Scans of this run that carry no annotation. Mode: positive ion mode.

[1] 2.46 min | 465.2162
strong (>30%): 339.219 327.227 331.145 381.265 357.229 235.148
medium (5-30%): 300.290 220.122 131.087 381.226

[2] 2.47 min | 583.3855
strong (>30%): 524.368 184.072 219.173
medium (5-30%): 583.382 506.358 525.371
weak (<5%): 341.303

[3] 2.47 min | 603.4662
strong (>30%): 219.172 524.367 583.382
medium (5-30%): 525.370 184.070 506.361 603.458 339.220
weak (<5%): 341.305

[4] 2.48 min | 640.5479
strong (>30%): 617.471 628.496
medium (5-30%): 524.368 640.546 415.252 625.440 583.379

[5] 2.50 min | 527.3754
strong (>30%): 452.392 239.148 527.377 435.364
medium (5-30%): 184.071 186.077 509.367 185.074

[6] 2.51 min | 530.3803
strong (>30%): 530.374 527.376 452.391 471.303
medium (5-30%): 239.147 435.365 184.071 509.367 186.076
weak (<5%): 341.303

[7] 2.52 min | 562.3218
strong (>30%): 562.324 530.376 527.377
medium (5-30%): 471.304 452.392 503.253 435.366
weak (<5%): 239.148 427.276

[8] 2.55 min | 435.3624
strong (>30%): 195.122 391.339
medium (5-30%): 408.364 251.046 149.021 133.085 177.112 391.282 151.096

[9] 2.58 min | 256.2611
strong (>30%): 256.261
medium (5-30%): 127.085 57.071 88.077 163.076 135.114 67.054
weak (<5%): 57.035 57.082 55.057

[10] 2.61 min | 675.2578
strong (>30%): 675.257 640.311
medium (5-30%): 584.249 659.284 546.350 660.287 657.337 637.302 638.305 583.244

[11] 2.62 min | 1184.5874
strong (>30%): 531.273 682.362 1184.595
medium (5-30%): 637.303 548.299 581.242
weak (<5%): 397.200

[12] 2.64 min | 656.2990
strong (>30%): 639.308
medium (5-30%): 583.246 582.243
weak (<5%): 527.183 638.305 581.239

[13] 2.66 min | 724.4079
strong (>30%): 724.406 695.354
medium (5-30%): 88.113

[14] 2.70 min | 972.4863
strong (>30%): 637.301
medium (5-30%): 654.329 638.308 972.479 581.240
weak (<5%): 655.332

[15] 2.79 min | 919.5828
strong (>30%): 659.284 738.416
medium (5-30%): 637.303 919.576 638.307 581.238 531.272
weak (<5%): 582.244

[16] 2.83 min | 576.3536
strong (>30%): 531.273
medium (5-30%): 119.086 397.199 263.127 133.064
weak (<5%): 411.179 508.373

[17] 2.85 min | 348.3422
strong (>30%): 282.277
medium (5-30%): 265.252 313.273 247.240 135.117
weak (<5%): 331.284

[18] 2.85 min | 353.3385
strong (>30%): 282.278
medium (5-30%): 313.272 265.252 247.240 331.277 348.334 149.132
weak (<5%): 239.234

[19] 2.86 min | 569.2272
strong (>30%): 531.272
medium (5-30%): 569.225 263.127 119.085 397.199 133.064 282.277 411.177
weak (<5%): 288.284 307.115

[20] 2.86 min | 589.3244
strong (>30%): 531.273 589.325 59.063
medium (5-30%): 569.231 288.286 263.128 411.178 397.200 282.281

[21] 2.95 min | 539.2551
strong (>30%): 510.389 184.072 539.255 159.079
medium (5-30%): 520.375 521.415 327.078 231.077 483.194
weak (<5%): 131.084

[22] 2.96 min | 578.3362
strong (>30%): 538.385 510.388 539.388 539.253 533.274 184.072
medium (5-30%): 119.083 578.333 120.088 159.080

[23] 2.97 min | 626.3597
strong (>30%): 610.431 626.354 417.371 597.305 538.385 597.449 151.074 533.277
medium (5-30%): 557.381 578.336

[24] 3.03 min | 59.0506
strong (>30%): 59.062
weak (<5%): 59.084

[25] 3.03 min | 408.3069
strong (>30%): 250.176 408.306 236.160 266.172 149.022
medium (5-30%): 362.304 221.174 406.292 150.088 81.019

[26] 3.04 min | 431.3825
strong (>30%): 431.383 250.177 408.305 236.160 244.190
medium (5-30%): 266.171 228.194 413.260 406.293 362.300

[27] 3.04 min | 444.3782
strong (>30%): 59.063 431.381
medium (5-30%): 444.377 250.176 408.309 266.173 236.164 228.195 244.190 173.132

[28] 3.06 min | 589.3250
strong (>30%): 531.271
medium (5-30%): 553.254 59.062 589.325 576.331 554.255 263.127 397.199 119.085 411.177

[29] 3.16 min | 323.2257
strong (>30%): 302.305
medium (5-30%): 56.966 71.953

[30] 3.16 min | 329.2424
strong (>30%): 329.241 327.288
medium (5-30%): 302.303
weak (<5%): 327.080 323.232 233.038

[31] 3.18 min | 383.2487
strong (>30%): 327.288 345.298
medium (5-30%): 341.235 253.251 351.306 383.254 359.246 362.321
weak (<5%): 271.261

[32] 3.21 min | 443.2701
strong (>30%): 413.261 250.177 341.235 369.288 408.305 359.244 236.162 391.285 149.022
medium (5-30%): 266.172

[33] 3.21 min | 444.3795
strong (>30%): 341.234 413.265 59.062 369.286 250.176 408.306 359.246
medium (5-30%): 236.159 342.240 444.375

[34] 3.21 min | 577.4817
strong (>30%): 413.266 341.233 369.286 359.244 408.307 444.373 577.476 342.241 250.178 383.284

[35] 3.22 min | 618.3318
strong (>30%): 602.353 599.463 618.327
medium (5-30%): 219.174 220.176 602.480 599.408 383.281 413.264 443.343

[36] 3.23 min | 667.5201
strong (>30%): 619.486 602.354
medium (5-30%): 667.514 618.331 599.464 638.423 339.249 619.325 607.494 341.233

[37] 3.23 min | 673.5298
strong (>30%): 619.489 602.350 667.515 329.242
medium (5-30%): 673.530 599.464 618.323 341.233 619.331 638.425

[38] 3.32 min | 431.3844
strong (>30%): 367.280 431.382
medium (5-30%): 228.194 244.189

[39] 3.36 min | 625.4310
strong (>30%): 219.174 597.396
medium (5-30%): 625.430 580.370

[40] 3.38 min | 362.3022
strong (>30%): 327.287 345.298
medium (5-30%): 253.251 57.072 271.262 250.175 71.086 226.179

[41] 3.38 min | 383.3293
strong (>30%): 327.287 345.298
medium (5-30%): 383.330 253.252 341.236 359.243 362.324 362.303 271.264
weak (<5%): 250.176

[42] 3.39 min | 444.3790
strong (>30%): 59.062 250.176 149.023 444.375
medium (5-30%): 391.283 236.161 408.306 327.287 266.171 362.305

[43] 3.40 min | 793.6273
strong (>30%): 444.378 408.306 250.177 236.162 793.617 478.386 391.280 266.169
medium (5-30%): 327.288 362.298

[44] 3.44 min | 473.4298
strong (>30%): 473.430 413.265 88.113
medium (5-30%): 59.062

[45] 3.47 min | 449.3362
strong (>30%): 413.264 284.295 59.062
medium (5-30%): 367.278 449.331 431.386

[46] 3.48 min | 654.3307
strong (>30%): 637.321 413.266
medium (5-30%): 654.329 284.294 552.403 581.274
weak (<5%): 431.384

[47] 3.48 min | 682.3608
strong (>30%): 637.314
medium (5-30%): 682.369 654.325 659.289 413.262 659.319 581.274
weak (<5%): 284.291

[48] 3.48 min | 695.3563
strong (>30%): 637.313
medium (5-30%): 659.301 682.359 413.264 654.330 695.359 581.276 682.396 353.188
weak (<5%): 552.395

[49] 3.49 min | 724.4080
strong (>30%): 637.311
medium (5-30%): 682.366 695.362 659.302 413.265 654.325 654.363 552.398 353.185

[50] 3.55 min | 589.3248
strong (>30%): 589.324 59.062
medium (5-30%): 306.276
weak (<5%): 400.277 554.407

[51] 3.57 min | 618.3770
strong (>30%): 589.325 618.375
medium (5-30%): 589.441 88.112 306.276
weak (<5%): 589.238

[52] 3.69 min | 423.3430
strong (>30%): 149.022
medium (5-30%): 391.281 423.341 167.033 279.157
weak (<5%): 209.080 191.070

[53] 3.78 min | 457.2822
strong (>30%): 312.325 457.283
medium (5-30%): 341.235 397.289 401.221 256.262 359.245 312.359 415.300 383.284

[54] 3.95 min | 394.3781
strong (>30%): 336.325 319.298 59.062
medium (5-30%): 301.288 151.028 394.378 150.025 149.021
weak (<5%): 195.122 254.245

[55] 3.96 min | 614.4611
strong (>30%): 614.458 336.324 177.090 319.299
medium (5-30%): 394.377 301.287 394.305 151.030 150.026 377.324

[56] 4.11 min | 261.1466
strong (>30%): 195.052 219.069 200.055 158.009 177.024 177.043 196.052 218.069 178.044 237.067

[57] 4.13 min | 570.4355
strong (>30%): 570.434 177.090
medium (5-30%): 489.466 553.479 371.205 517.459 535.476 133.064 261.109 261.128

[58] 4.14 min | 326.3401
strong (>30%): 326.341
medium (5-30%): 324.325 256.261
weak (<5%): 324.341 219.052 158.156 135.113

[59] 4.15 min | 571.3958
strong (>30%): 326.340 571.391
medium (5-30%): 324.323 256.260

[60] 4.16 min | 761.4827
strong (>30%): 219.173 761.482
medium (5-30%): 571.394 326.341 744.454
weak (<5%): 179.106 324.325

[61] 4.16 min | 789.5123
strong (>30%): 761.480 219.173 789.513
medium (5-30%): 571.393 744.456 761.580 326.339

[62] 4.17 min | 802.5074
strong (>30%): 789.513 761.481 802.505
medium (5-30%): 219.173 744.456 571.395
weak (<5%): 59.063

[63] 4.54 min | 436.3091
strong (>30%): 344.348 149.023
medium (5-30%): 391.283 436.307 394.295 417.156 167.033 338.339 321.316 396.392

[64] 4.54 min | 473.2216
strong (>30%): 344.348 149.022 417.156 436.337
medium (5-30%): 436.308 394.302 391.283 473.216 321.311 396.390

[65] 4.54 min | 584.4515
strong (>30%): 344.348 417.155 436.312 436.337 391.281
medium (5-30%): 149.023 473.221 394.297 496.364 165.031

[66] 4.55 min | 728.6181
strong (>30%): 673.524 391.282 184.072
medium (5-30%): 149.022 167.032 279.157
weak (<5%): 344.349

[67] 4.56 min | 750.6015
strong (>30%): 413.264 391.282
medium (5-30%): 673.524 750.596 149.022
weak (<5%): 279.159

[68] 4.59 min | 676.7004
strong (>30%): 338.340 339.345
medium (5-30%): 321.314 322.318
weak (<5%): 303.303 621.308 304.307

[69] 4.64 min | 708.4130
strong (>30%): 708.413
medium (5-30%): 679.361 88.113
weak (<5%): 643.290

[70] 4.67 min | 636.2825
strong (>30%): 473.317 361.192 417.253
medium (5-30%): 305.129 249.065 490.342

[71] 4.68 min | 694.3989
strong (>30%): 338.341 675.673
medium (5-30%): 694.398 321.315 303.303 621.305
weak (<5%): 666.368 675.531

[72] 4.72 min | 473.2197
strong (>30%): 417.158
medium (5-30%): 473.220 338.340 361.095 165.030 147.020
weak (<5%): 147.117 229.001

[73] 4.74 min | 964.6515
strong (>30%): 964.648 417.158 645.329 473.220
medium (5-30%): 568.420 627.319 361.093 687.370 338.342
weak (<5%): 344.347

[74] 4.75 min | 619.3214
strong (>30%): 565.244 509.181
medium (5-30%): 223.051 453.122 279.113 271.203 569.241 335.174
weak (<5%): 297.123

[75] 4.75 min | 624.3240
strong (>30%): 565.244 624.316 509.182
medium (5-30%): 223.051 453.121 279.112 568.252 569.241 512.193
weak (<5%): 511.186

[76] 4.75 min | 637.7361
strong (>30%): 621.306 509.183
medium (5-30%): 565.246 453.121 335.176 279.114
weak (<5%): 223.051 271.204

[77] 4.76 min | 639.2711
strong (>30%): 622.309 566.248 510.186 509.182
medium (5-30%): 621.307 565.246 453.120 454.125 336.180 335.177

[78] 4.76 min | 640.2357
strong (>30%): 623.313
medium (5-30%): 510.187 567.252 511.190 622.312 566.250 454.125 509.184

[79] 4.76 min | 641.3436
strong (>30%): 624.318
medium (5-30%): 623.314 511.189 641.343 512.192 568.254 567.251 510.186
weak (<5%): 455.126

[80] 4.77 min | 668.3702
strong (>30%): 624.317 668.371 623.313
medium (5-30%): 512.189 511.188 568.255 641.341 567.250
weak (<5%): 510.184 622.309

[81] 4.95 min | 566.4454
strong (>30%): 566.452
medium (5-30%): 510.187
weak (<5%): 454.125 184.072 223.051 509.181 224.054 453.120 280.117 279.113

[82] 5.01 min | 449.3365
strong (>30%): 413.266 149.023 59.062 391.283
medium (5-30%): 436.342 167.033 279.157 191.071 449.332
weak (<5%): 209.080

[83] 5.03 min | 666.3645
strong (>30%): 643.291 621.309 666.367
medium (5-30%): 509.185 565.246

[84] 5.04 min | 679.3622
strong (>30%): 679.360 666.366 621.309 643.290
medium (5-30%): 59.063 509.182 565.247

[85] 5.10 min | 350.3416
strong (>30%): 350.340 149.021
medium (5-30%): 191.070 151.101
weak (<5%): 140.106

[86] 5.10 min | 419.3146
strong (>30%): 149.022 350.343 383.330
medium (5-30%): 57.072 71.087
weak (<5%): 57.081

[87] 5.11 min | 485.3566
strong (>30%): 485.357 350.343 383.325 149.022 419.314 445.367
medium (5-30%): 132.138 139.077 383.350 307.302

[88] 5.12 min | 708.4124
strong (>30%): 675.540 184.072
medium (5-30%): 708.413 485.361 88.112 653.443

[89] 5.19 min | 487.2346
strong (>30%): 458.419 413.265
medium (5-30%): 325.308 174.148 417.157
weak (<5%): 487.235

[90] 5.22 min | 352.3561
strong (>30%): 352.355 149.023 219.055
medium (5-30%): 279.095 195.019 195.054 177.041 237.062 121.044 279.155

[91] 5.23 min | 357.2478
strong (>30%): 352.353 149.022 279.091
medium (5-30%): 219.054 177.041 237.104 237.061 195.049 195.019

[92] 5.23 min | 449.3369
strong (>30%): 149.022 59.063 391.282
medium (5-30%): 436.341 167.033 279.158 352.358 449.336 209.078 191.070

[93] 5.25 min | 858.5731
strong (>30%): 824.573 858.571 784.581 802.592
medium (5-30%): 806.564 765.494 59.062 824.508 184.072 641.508

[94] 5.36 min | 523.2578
strong (>30%): 413.265
medium (5-30%): 159.080 523.264 366.372 301.140 159.018

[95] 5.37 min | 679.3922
strong (>30%): 621.345
medium (5-30%): 679.394 413.265 608.465 59.062 415.175
weak (<5%): 523.258

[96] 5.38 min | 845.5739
strong (>30%): 723.538 664.464
medium (5-30%): 540.471 822.500 845.567 822.560 752.511
weak (<5%): 184.072

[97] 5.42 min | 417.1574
strong (>30%): 366.371 340.356 383.328
medium (5-30%): 417.158 349.342 331.333

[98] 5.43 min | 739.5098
strong (>30%): 739.508
medium (5-30%): 680.439 366.371 340.355 417.157 383.328
weak (<5%): 349.346 162.955 556.443 184.073

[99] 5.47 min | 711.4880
strong (>30%): 701.556 184.073 711.489

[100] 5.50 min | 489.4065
strong (>30%): 431.351
medium (5-30%): 167.070 59.062 489.400 165.089 166.094 151.075
weak (<5%): 207.104

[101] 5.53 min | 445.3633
strong (>30%): 429.371 165.090
medium (5-30%): 366.370 205.121 163.111

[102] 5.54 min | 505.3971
strong (>30%): 469.362 429.371 469.323
medium (5-30%): 59.062 492.398 445.356 366.372 505.393 165.090 447.353

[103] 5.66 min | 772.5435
strong (>30%): 721.578 184.072 772.544
medium (5-30%): 279.092 219.056 149.022 185.075 177.042
weak (<5%): 219.090 195.014

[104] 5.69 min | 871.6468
strong (>30%): 843.580
medium (5-30%): 854.571 577.519 88.113

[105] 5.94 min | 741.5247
strong (>30%): 184.073
medium (5-30%): 703.573 741.530
weak (<5%): 125.000

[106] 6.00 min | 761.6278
strong (>30%): 725.554 703.571 666.480
medium (5-30%): 542.488 184.072

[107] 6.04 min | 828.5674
strong (>30%): 645.482 769.474
medium (5-30%): 623.500 825.894
weak (<5%): 810.590

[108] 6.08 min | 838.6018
strong (>30%): 806.566 184.073
medium (5-30%): 780.549 838.608

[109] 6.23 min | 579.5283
strong (>30%): 579.525 429.368 165.091 478.388
medium (5-30%): 177.089 163.112 135.078 205.122 137.094 57.072

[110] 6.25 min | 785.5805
strong (>30%): 785.576 770.566 184.072 756.549
medium (5-30%): 581.537 185.075
weak (<5%): 580.532

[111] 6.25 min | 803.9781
strong (>30%): 794.566 184.072 785.571 783.572 782.564
medium (5-30%): 770.565 784.567 756.550 745.469 621.485

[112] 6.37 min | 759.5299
strong (>30%): 184.072 185.074
medium (5-30%): 757.140 125.000 184.959
weak (<5%): 184.862

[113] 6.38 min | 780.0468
strong (>30%): 761.575 760.571 184.072
medium (5-30%): 759.567 758.566 185.075 721.474 186.077
weak (<5%): 597.484

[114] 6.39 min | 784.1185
strong (>30%): 184.073
medium (5-30%): 185.075 782.566

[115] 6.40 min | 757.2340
strong (>30%): 184.072
medium (5-30%): 755.616
weak (<5%): 185.077

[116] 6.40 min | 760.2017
strong (>30%): 184.072 185.075
medium (5-30%): 186.077 756.552 125.000 758.565
weak (<5%): 758.134

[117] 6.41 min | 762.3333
strong (>30%): 184.073 760.573 185.076
medium (5-30%): 759.569 186.077

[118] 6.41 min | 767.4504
strong (>30%): 758.566 759.570 762.578 184.072
medium (5-30%): 760.570
weak (<5%): 761.573

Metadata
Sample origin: Homo sapiens
Material: plasma
Data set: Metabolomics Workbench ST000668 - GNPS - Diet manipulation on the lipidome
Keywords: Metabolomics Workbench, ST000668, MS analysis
